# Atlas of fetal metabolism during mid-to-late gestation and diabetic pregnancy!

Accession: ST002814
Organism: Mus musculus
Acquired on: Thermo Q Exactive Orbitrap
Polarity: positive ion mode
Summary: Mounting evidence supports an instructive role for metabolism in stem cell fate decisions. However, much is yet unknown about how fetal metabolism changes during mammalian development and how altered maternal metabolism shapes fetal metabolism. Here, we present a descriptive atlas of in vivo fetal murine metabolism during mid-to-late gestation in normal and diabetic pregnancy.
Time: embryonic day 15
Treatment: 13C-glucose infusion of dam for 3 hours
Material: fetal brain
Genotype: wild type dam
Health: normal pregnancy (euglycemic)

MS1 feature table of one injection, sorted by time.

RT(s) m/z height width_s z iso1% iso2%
436 90.0552 9.0e6 27 1 11 -
436 132.1165 7.8e6 15 1 5 -
436 132.0588 7.3e6 15 - - -
436 132.0721 5.9e6 24 - - -
436 132.0348 4.6e6 12 1 5 -
436 130.0498 4.1e6 12 - - -
436 132.0830 3.0e6 30 - - -
436 132.0879 2.3e6 24 - - -
436 126.0590 5.0e5 21 - - -
436 468.1066 2.6e5 18 - - -
436 507.1188 2.5e5 18 - - -
436 257.0904 2.4e5 15 - - -
439 132.0927 9.5e6 30 1 5 -
439 132.0712 7.0e6 27 - - -
439 132.0976 2.3e6 27 - - -
439 249.1546 2.1e5 21 - - -
442 132.0763 1.0e9 30 1 5 -
442 263.1450 3.0e7 18 1 8 1
442 133.0734 1.2e7 30 1 5 -
442 348.0687 1.6e6 24 1 12 -
442 264.1419 5.4e5 18 - - -
442 72.0555 4.7e5 21 - - -
442 87.0788 4.6e5 24 - - -
442 789.1267 3.0e5 18 - - -
442 522.1181 2.4e5 24 - - -
442 272.0899 2.2e5 18 - - -
445 132.0606 9.7e6 15 1 4 3
445 132.1175 5.9e6 19 - - -
445 132.0370 5.5e6 27 1 4 -
445 132.0945 5.4e6 15 1 9 -
445 664.1135 2.5e6 22 1 27 11
445 132.0993 1.5e6 12 - - -
445 230.0948 9.6e5 30 - - -
445 278.1446 6.0e5 19 - - -
445 235.0408 2.9e5 15 - - -
445 361.1634 2.4e5 24 - - -
448 133.0603 2.1e6 25 1 12 -
448 114.0661 1.7e6 39 - - -
448 110.0270 1.4e6 25 - - -
448 332.5603 9.1e5 24 2 32 -
448 147.0948 5.4e5 30 - - -
448 148.0730 5.3e5 28 - - -
448 217.1286 3.9e5 25 - - -
448 129.0655 2.6e5 25 - - -
448 132.1569 2.3e5 24 - - -
448 132.1426 2.2e5 30 - - -
452 147.0758 5.3e7 28 1 15 16
452 130.0498 7.1e6 22 - - -
452 343.1628 8.5e5 33 - - -
452 151.0894 5.9e5 28 - - -
452 293.1441 4.8e5 16 1 28 -
452 123.0552 2.1e5 22 - - -
455 150.0859 2.4e6 28 - - -
455 131.0530 1.4e6 31 - - -
455 147.1219 3.1e5 42 - - -
455 473.1177 3.0e5 19 - - -
455 433.1042 2.1e5 21 - - -
458 106.0772 1.2e6 12 - - -
458 146.0919 6.1e5 18 - - -
458 190.1178 6.0e5 19 - - -
458 160.1075 5.2e5 18 - - -
458 330.0716 3.5e5 15 - - -
458 86.0601 3.4e5 9 - - -
458 106.0496 2.5e5 9 - - -
461 104.0707 2.1e7 9 - - -
461 308.0897 1.5e7 21 1 11 4
461 446.1850 1.2e6 15 1 18 -
461 278.1237 4.8e5 15 - - -
461 152.0732 4.7e5 9 - - -
464 87.0443 1.8e6 9 - - -
464 491.1551 1.0e6 21 1 18 -
464 288.0736 5.8e5 27 1 25 16
464 190.0702 5.6e5 18 - - -
464 148.1238 4.0e5 18 - - -
467 146.1171 1.8e6 21 - - -
467 315.1569 1.3e6 34 1 24 15
467 132.0349 5.8e5 18 - - -
467 184.0374 5.4e5 31 - - -
467 104.0819 4.7e5 24 - - -
467 88.0477 3.9e5 21 - - -
467 104.0985 3.5e5 15 - - -
467 294.0935 2.4e5 27 - - -
467 108.0840 2.1e5 21 - - -
470 104.0707 4.2e7 21 - - -
470 105.0740 7.4e6 21 1 2 15
470 106.0773 6.1e6 21 - - -
470 216.0623 5.0e6 24 1 5 -
470 87.0443 2.4e6 15 - - -
470 86.0603 2.2e6 21 1 14 13
470 315.1416 1.1e6 24 1 15 -
470 399.1276 1.0e6 21 1 13 -
470 89.0510 3.2e5 21 - - -
470 148.0395 2.8e5 18 - - -
470 102.0551 2.4e5 33 - - -
470 184.0319 2.2e5 12 - - -
473 148.0599 2.8e7 27 - - -
473 150.0666 1.0e7 27 - - -
473 149.0633 9.9e6 27 - - -
473 184.0638 3.1e6 18 - - -
473 151.0700 2.9e6 27 - - -
473 184.1378 2.2e6 24 1 5 -
473 184.0613 1.1e6 21 - - -
473 152.0734 9.4e5 21 1 18 -
473 184.0560 7.1e5 12 - - -
473 184.0860 5.5e5 19 - - -
473 184.1109 4.5e5 15 - - -
473 184.0522 4.5e5 31 - - -
473 104.0421 3.5e5 30 - - -
473 185.1024 2.1e5 24 - - -
476 184.0726 4.1e8 24 1 5 1
476 367.1378 3.5e7 18 1 11 2
476 395.1595 1.1e6 31 1 12 4
476 124.9992 4.5e5 24 - - -
476 98.9837 3.4e5 22 - - -
476 550.2035 3.2e5 15 - - -
476 148.0412 2.8e5 15 - - -
476 185.0477 2.0e5 28 - - -
479 184.0991 3.6e6 24 1 5 -
479 184.0482 1.9e6 15 - - -
479 427.1044 6.5e5 22 1 16 -
479 76.0397 5.3e5 25 - - -
479 136.0506 2.4e5 13 - - -
482 206.0546 7.7e5 34 - - -
482 184.0401 7.5e5 22 - - -
482 389.1197 2.2e5 22 - - -
485 184.0443 2.3e6 25 - - -
485 162.0756 1.3e6 16 1 7 26
485 184.0087 8.0e5 16 - - -
485 359.1673 4.5e5 19 1 14 -
485 381.1016 3.9e5 16 1 14 -
488 176.0549 1.3e7 19 1 8 1
488 176.1025 7.9e6 22 1 11 2
488 134.0444 5.2e6 22 1 19 11
488 262.0496 2.3e6 53 - - -
488 158.0443 1.7e6 19 1 8 -
488 159.0759 1.2e6 22 1 12 -
488 184.1417 6.6e5 25 - - -
488 168.0432 2.6e5 19 - - -
491 399.1429 3.4e6 22 1 18 5
491 118.0610 1.3e6 22 1 5 -
491 245.1122 3.4e5 19 - - -
491 198.0365 2.7e5 19 - - -
494 489.1128 2.7e6 19 1 15 3
494 105.0741 1.1e6 16 - - -
498 173.0205 2.2e6 19 1 12 8
498 176.0306 4.5e5 19 - - -
498 245.0601 3.6e5 22 2 18 -
498 190.0467 3.0e5 19 1 12 -
498 356.0856 2.8e5 22 1 21 -
498 195.0025 2.1e5 16 - - -
504 395.1076 2.9e5 19 1 7 -
504 276.1179 2.4e5 22 1 30 -
507 212.0426 8.0e6 16 1 4 1
507 231.0967 7.0e5 19 1 13 -
507 423.0771 3.7e5 13 - - -
507 325.0418 3.0e5 19 1 14 -
507 423.1291 2.8e5 16 - - -
510 608.0865 1.5e6 19 1 27 13
510 625.1130 6.3e5 19 1 26 14
510 204.0860 3.4e5 19 1 10 -
510 191.0656 3.0e5 19 1 10 -
513 428.0350 3.5e6 22 1 12 3
513 192.0319 2.5e6 22 1 16 7
513 353.0607 6.6e5 16 1 6 -
513 195.0420 6.6e5 22 - - -
516 569.0538 3.7e5 19 1 17 5
520 325.0911 4.0e5 22 1 8 -
520 142.0069 2.1e5 19 - - -
523 142.0260 2.4e7 22 1 0 1
523 156.0763 5.4e6 66 1 7 -
523 283.0444 3.6e6 22 1 5 2
523 424.0629 1.3e6 19 1 8 3
523 353.1127 9.2e5 25 1 10 4
523 143.0293 5.4e5 22 - - -
523 565.0817 5.2e5 16 1 11 -
523 706.1005 2.4e5 16 - - -
529 164.0078 3.4e5 37 - - -
529 276.1544 2.6e5 19 1 12 -
532 223.0739 3.2e5 22 1 10 -
535 268.1017 3.0e5 25 1 10 -
535 338.0750 2.9e5 19 1 7 -
541 120.0654 5.4e5 37 1 4 -
541 324.0577 2.4e5 22 1 9 -
541 190.1068 2.0e5 367 - - -
544 212.0943 2.4e7 143 1 7 5
544 203.0520 8.3e6 22 1 7 1
544 308.0898 5.3e6 40 - - -
544 198.0967 3.0e6 19 1 7 1
544 244.0784 2.5e6 22 1 8 1
544 171.1123 1.7e6 98 1 9 -
544 447.0659 1.3e6 19 1 12 3
544 383.1144 1.0e6 19 1 14 3
544 219.0258 4.0e5 19 1 7 7
544 279.0465 2.9e5 16 - - -
544 310.0856 2.2e5 47 1 10 -
551 194.0840 5.2e5 625 1 9 -
551 191.0657 4.7e5 19 1 9 -
551 126.1024 4.3e5 28 1 7 -
551 261.0361 4.0e5 19 1 15 9
560 291.1288 3.6e5 19 1 33 22
